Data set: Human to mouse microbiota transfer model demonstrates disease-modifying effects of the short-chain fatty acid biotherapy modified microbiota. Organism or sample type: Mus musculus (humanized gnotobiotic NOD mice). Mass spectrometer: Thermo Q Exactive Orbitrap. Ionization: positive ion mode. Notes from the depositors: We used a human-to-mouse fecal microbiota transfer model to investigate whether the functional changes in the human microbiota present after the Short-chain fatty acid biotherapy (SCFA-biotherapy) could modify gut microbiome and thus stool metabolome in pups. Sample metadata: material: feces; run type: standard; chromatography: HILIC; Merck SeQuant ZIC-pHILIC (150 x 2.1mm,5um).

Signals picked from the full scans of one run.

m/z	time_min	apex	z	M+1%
212.017	10.43	1.1e5	-	-
471.977	10.43	1.0e5	-	-
194.109	10.43	8.6e4	-	-
210.115	10.45	3.7e5	-	-
312.129	10.45	1.5e5	-	-
179.107	10.45	1.1e5	-	-
487.944	10.45	9.8e4	-	-
128.107	10.45	8.9e4	-	-
224.186	10.45	8.7e4	-	-
244.118	10.45	8.0e4	-	-
212.061	10.47	3.9e5	-	-
212.135	10.47	2.5e5	-	-
340.191	10.47	2.0e5	-	-
132.112	10.47	1.7e5	-	-
193.088	10.47	1.2e5	-	-
158.118	10.47	1.1e5	-	-
679.573	10.47	1.0e5	-	-
132.092	10.48	2.3e5	-	-
340.227	10.48	2.0e5	-	-
236.181	10.48	1.5e5	-	-
340.719	10.48	1.2e5	-	-
180.103	10.48	1.1e5	-	-
317.173	10.48	9.2e4	-	-
212.012	10.50	1.3e5	-	-
238.181	10.50	7.4e4	-	-
100.039	10.51	1.6e5	-	-
105.954	10.51	8.8e4	-	-
100.112	10.53	3.0e5	-	-
471.350	10.53	2.6e5	1	32
413.791	10.53	1.6e5	-	-
158.097	10.53	1.0e5	-	-
424.025	10.55	1.1e5	-	-
204.123	10.56	1.5e5	-	-
256.166	10.56	1.1e5	-	-
384.221	10.56	1.1e5	-	-
233.915	10.56	8.8e4	-	-
261.088	10.58	2.4e5	-	-
132.107	10.58	1.4e5	-	-
340.180	10.58	1.3e5	-	-
277.731	10.58	1.1e5	-	-
